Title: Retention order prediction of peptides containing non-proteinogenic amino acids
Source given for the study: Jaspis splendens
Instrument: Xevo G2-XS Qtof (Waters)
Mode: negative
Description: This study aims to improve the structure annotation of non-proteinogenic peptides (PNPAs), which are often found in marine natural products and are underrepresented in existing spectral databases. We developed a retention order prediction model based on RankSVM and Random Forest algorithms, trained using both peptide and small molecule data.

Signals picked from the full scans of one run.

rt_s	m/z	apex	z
41	145.935	3.4e2	-
42	323.903	2.7e2	-
42	134.987	3.4e2	-
42	174.963	2.8e2	-
42	145.930	3.5e2	-
42	206.983	5.7e2	-
43	158.978	2.6e2	-
43	180.973	5.9e2	-
44	145.933	4.2e2	-
44	158.980	2.8e2	-
44	152.979	3.4e2	-
44	145.928	3.3e2	-
45	180.971	5.4e2	-
45	130.966	2.7e2	-
45	180.986	3.5e2	-
46	174.958	3.7e2	-
46	178.985	4.3e2	-
46	190.926	3.1e2	-
47	400.914	6.3e2	-
47	468.893	2.6e2	-
47	552.863	5.4e2	-
47	364.865	2.8e2	-
47	502.841	3.8e2	-
47	820.742	3.6e2	-
47	670.776	3.1e2	-
47	904.677	4.0e2	-
47	804.759	3.7e2	-
47	788.766	3.6e2	-
47	820.708	3.6e2	-
47	552.877	3.1e2	-
48	736.757	7.3e2	-
48	720.776	4.6e2	-
48	616.768	3.0e2	-
48	738.747	2.9e2	-
48	586.800	2.9e2	-
48	652.801	6.6e2	1
48	145.932	6.2e2	-
48	754.744	3.1e2	-
48	400.919	5.4e2	-
48	820.723	5.4e2	-
48	484.888	4.7e2	-
48	380.848	3.6e2	-
48	212.924	3.0e2	-
48	686.742	2.8e2	-
48	568.836	6.4e2	-
48	738.765	5.4e2	-
48	282.907	3.9e2	-
48	518.825	3.8e2	-
48	754.729	3.4e2	-
48	770.712	3.2e2	-
48	670.765	3.1e2	-
48	852.672	2.8e2	-
48	722.782	2.8e2	-
48	768.725	2.7e2	-
48	448.837	5.4e2	-
48	296.885	4.5e2	-
48	668.798	3.8e2	-
48	602.780	3.2e2	-
48	636.812	3.2e2	-
48	1004.616	3.0e2	-
48	418.886	2.8e2	-
48	636.829	4.1e2	-
48	804.735	3.8e2	-
48	684.739	3.6e2	-
48	616.751	3.0e2	-
48	822.721	3.0e2	-
48	434.871	2.7e2	-
48	552.869	2.6e2	-
48	432.862	7.4e2	-
48	988.651	3.1e2	-
49	838.715	3.6e2	-
49	380.854	2.6e2	-
49	872.740	3.1e2	-
49	586.810	2.7e2	-
49	196.946	7.1e2	-
49	568.827	5.1e2	-
49	972.696	2.6e2	-
49	190.927	4.2e2	-
49	190.935	4.0e2	-
50	180.970	4.5e2	-
50	146.939	4.2e2	-
50	146.933	2.6e2	-
51	292.893	2.6e2	-
51	172.958	5.2e2	-
51	232.926	4.3e2	-
51	239.901	2.6e2	-
52	490.807	2.8e2	-
52	154.948	2.8e2	-
52	154.952	3.0e2	-
53	162.838	4.2e2	-
53	164.841	2.7e2	-
53	162.833	2.6e2	-
54	162.843	3.5e2	-
54	160.841	4.1e2	-
55	162.840	4.5e2	-
55	160.845	4.7e2	-
55	199.818	4.0e2	-
55	241.998	3.5e2	-
55	162.844	3.3e2	-
56	349.085	5.4e2	-
56	314.042	3.6e2	-
56	314.037	3.4e2	-
57	233.070	6.7e2	-
57	233.065	3.7e2	1
57	89.026	3.2e2	-
57	435.965	4.2e2	-
57	274.987	2.6e2	-
57	149.045	4.1e2	-
58	201.803	5.0e2	-
58	753.069	2.9e2	-
58	476.924	6.0e2	-
58	425.034	5.5e2	-
58	799.082	2.8e2	-
58	392.038	4.6e2	-
58	778.089	2.8e2	-
58	162.841	2.7e2	-
58	436.044	2.6e2	-
58	799.060	5.4e2	-
58	96.960	5.1e2	-
58	186.856	4.0e2	-
58	1148.253	4.0e2	-
58	815.026	3.8e2	-
58	101.942	2.8e2	-
58	799.073	5.5e2	-
58	486.950	5.2e2	1
58	478.928	3.4e2	-
58	363.091	3.4e2	-
58	767.065	2.7e2	-
58	461.975	2.6e2	-
58	817.043	3.7e2	-
59	759.191	5.1e2	1
59	822.158	4.1e2	-
59	371.129	3.8e2	-
59	815.046	3.9e2	-
59	358.044	3.5e2	-
59	467.991	4.1e2	1
59	193.074	3.8e2	-
59	476.923	3.5e2	-
59	815.034	3.3e2	-
59	831.996	2.8e2	-
59	193.070	3.2e2	-
60	326.121	6.0e2	-
60	391.049	4.4e2	-
61	371.130	3.2e2	-
61	391.041	3.1e2	1
61	390.061	3.7e2	-
62	197.810	5.0e2	-
62	390.033	7.2e2	-
62	195.808	3.4e2	-
63	325.108	6.0e2	-
63	388.079	2.6e2	-
66	389.068	2.7e2	-
68	145.932	3.4e2	-
68	390.030	2.6e2	-
69	325.114	4.6e2	-
69	389.039	4.1e2	-
69	325.108	2.6e2	-
70	146.936	2.9e2	-
70	325.113	4.2e2	-
71	390.042	3.3e2	-
71	325.122	3.3e2	-
71	145.935	4.4e2	-
72	101.942	2.8e2	-
74	68.999	6.8e2	-
74	411.909	3.4e2	-
75	113.987	5.4e2	1
75	145.929	2.9e2	-
76	113.989	6.5e2	-
76	429.871	3.1e2	-
76	411.905	5.8e2	-
76	389.050	3.1e2	-
77	429.855	2.8e2	-
77	507.879	3.9e2	-
77	389.037	2.7e2	-
78	411.892	6.9e2	-
78	102.950	2.7e2	-
79	145.933	3.4e2	-
79	388.058	6.9e2	-
79	390.050	2.8e2	-
79	390.031	2.8e2	-
80	325.112	2.7e2	1
80	390.042	5.3e2	-
80	146.939	3.1e2	-
81	145.928	3.0e2	-
81	101.941	3.3e2	-
83	325.112	3.5e2	-
84	486.953	2.7e2	-
84	68.998	5.2e2	-
85	486.961	4.9e2	-
85	391.038	2.6e2	-
85	145.935	2.6e2	-
86	146.943	3.1e2	-
86	325.116	2.6e2	-
87	358.031	4.9e2	1
87	145.935	3.1e2	-
87	112.991	3.8e2	-
87	112.982	4.4e2	-
88	145.932	2.7e2	-
88	68.996	4.2e2	-
88	325.117	3.7e2	-
89	391.045	4.9e2	-
89	486.958	6.8e2	-
89	486.951	6.1e2	-
90	391.042	6.0e2	-
90	359.035	2.6e2	-
90	486.949	5.0e2	-
91	96.957	3.8e2	-
91	777.085	3.4e2	-
91	145.932	3.0e2	-
91	325.115	2.8e2	-
92	391.037	6.2e2	-
92	777.096	3.3e2	-
92	112.991	3.4e2	-
93	830.022	2.7e2	-
93	226.877	2.6e2	-
93	777.084	2.7e2	-
94	112.988	3.2e2	-
96	440.949	3.7e2	-
96	391.041	5.8e2	-
96	96.959	3.6e2	-
96	325.113	2.6e2	-
96	829.999	5.7e2	-
96	325.116	2.9e2	-
97	467.988	2.9e2	-
97	391.032	6.8e2	1
97	822.149	6.0e2	-
97	830.011	5.2e2	-
98	831.006	2.6e2	-
98	392.027	2.7e2	-
99	777.085	4.0e2	-
99	487.957	2.6e2	-
99	822.153	5.8e2	-
99	829.995	5.3e2	1
99	391.028	4.6e2	-
100	325.112	2.9e2	-
100	830.012	5.1e2	-
100	359.029	3.1e2	-
100	829.980	4.8e2	-
100	96.960	5.0e2	-
100	145.933	3.4e2	-
100	538.926	2.8e2	-
100	112.984	2.8e2	-
100	392.036	2.6e2	-
101	777.093	3.7e2	-
102	829.996	6.0e2	1
102	391.047	7.1e2	-
102	830.005	7.0e2	-
103	96.957	3.4e2	-
103	777.085	4.5e2	1
104	486.949	5.7e2	-
104	829.996	5.2e2	-
104	96.962	5.6e2	-
104	822.138	4.4e2	-
104	830.995	3.8e2	-
104	777.104	3.4e2	-
104	487.956	3.9e2	-
105	392.036	3.3e2	-
105	145.928	2.8e2	-
105	467.994	2.8e2	-
105	538.920	3.3e2	-
106	777.090	4.6e2	-
106	487.959	3.6e2	-
106	468.006	3.4e2	-
106	830.032	3.7e2	1
106	822.150	5.9e2	-
107	487.970	3.1e2	-
107	822.122	4.2e2	-
107	391.032	6.9e2	-
107	325.111	5.5e2	-
107	778.093	2.6e2	-
108	1220.082	3.2e2	-
108	538.921	5.6e2	-
108	822.170	3.6e2	-
108	779.079	3.3e2	-
108	487.960	5.3e2	-
108	823.158	3.7e2	-
108	1221.035	2.8e2	1
108	1219.066	4.7e2	1
108	332.009	2.9e2	-
108	830.023	7.0e2	-
108	96.957	6.4e2	-
109	824.139	3.4e2	-
109	468.999	2.7e2	-
109	830.999	4.3e2	1
109	392.038	6.8e2	-
109	488.958	3.3e2	-
109	697.131	2.6e2	-
109	487.967	3.9e2	-
109	823.134	3.1e2	-
109	259.015	2.7e2	-
109	778.102	3.6e2	-
109	1219.045	4.4e2	-
109	371.121	4.3e2	-
109	767.090	2.8e2	-
110	1220.026	3.1e2	-
110	468.010	3.3e2	-
110	778.093	3.6e2	-
110	767.076	3.2e2	-
110	829.989	6.1e2	-
110	96.963	4.8e2	-
110	193.072	4.7e2	-
111	486.941	2.9e2	-
111	96.959	5.6e2	-
111	424.037	3.2e2	-
111	293.867	3.2e2	-
111	402.059	2.9e2	-
111	197.049	3.1e2	-
112	402.049	4.3e2	-
112	759.197	7.3e2	-
113	759.220	7.2e2	-
113	402.052	5.1e2	-
113	760.208	5.0e2	1
113	101.938	2.7e2	-
113	197.046	2.8e2	-
114	271.082	2.7e2	-
115	125.025	2.6e2	-
115	197.046	4.5e2	-
116	271.091	3.8e2	-
116	101.943	3.1e2	-
116	317.102	3.0e2	-
116	145.930	3.3e2	-
117	317.089	4.3e2	1
117	416.004	3.9e2	1
117	145.932	4.7e2	-
117	96.960	2.8e2	-
117	271.082	3.3e2	-
117	426.039	2.7e2	-
118	317.084	2.7e2	-
118	426.030	3.7e2	-
118	426.051	3.4e2	1
118	101.941	3.0e2	-
119	426.043	4.9e2	-
119	426.034	5.5e2	-
119	759.203	3.6e2	1
121	101.945	2.6e2	-
122	426.026	6.3e2	-
122	145.930	3.4e2	-
122	388.047	7.3e2	-
123	522.953	2.7e2	1
123	235.942	4.0e2	-
123	96.961	2.6e2	-
124	425.034	5.6e2	-
124	235.945	7.0e2	-
124	281.964	3.5e2	-
124	197.053	2.8e2	-
124	271.937	2.6e2	-
125	388.036	4.9e2	-
125	388.044	6.8e2	-
125	235.945	7.2e2	-
125	145.935	3.5e2	-
125	424.033	3.4e2	-
127	197.046	6.6e2	-
128	288.932	2.6e2	-
128	101.943	3.0e2	-
128	125.024	2.8e2	-
128	402.055	3.3e2	-
129	388.034	3.3e2	-
129	388.040	5.0e2	-
129	402.047	3.3e2	-
130	197.048	2.6e2	-
131	388.047	3.6e2	-
131	388.031	2.9e2	-
131	472.029	2.6e2	-
132	359.060	2.9e2	-
132	472.037	3.8e2	-
133	96.960	3.0e2	-
133	374.034	5.6e2	-
133	388.039	3.9e2	-
133	165.057	3.0e2	-
133	388.034	3.9e2	-
133	102.949	2.6e2	-
134	329.129	3.0e2	-
134	137.031	3.3e2	-
134	135.050	4.5e2	-
134	135.042	6.0e2	-
134	388.039	5.5e2	-
134	374.033	6.3e2	-
135	145.934	3.5e2	-
136	373.057	6.4e2	-
136	790.205	3.4e2	-
137	343.067	2.6e2	-
138	835.184	3.1e2	1
138	639.172	2.6e2	-
138	461.141	2.6e2	-
139	151.004	2.8e2	-
139	461.123	3.2e2	-
139	145.929	3.1e2	-
139	116.931	2.6e2	-
140	154.022	3.5e2	-
140	791.223	2.8e2	-
141	773.228	6.5e2	-
141	163.005	4.7e2	-
141	145.936	4.3e2	-
141	388.043	3.0e2	-
141	863.180	5.8e2	-
141	153.028	5.7e2	-
141	773.241	5.0e2	-
142	343.125	3.3e2	-
142	153.021	6.4e2	-
143	487.108	5.1e2	-
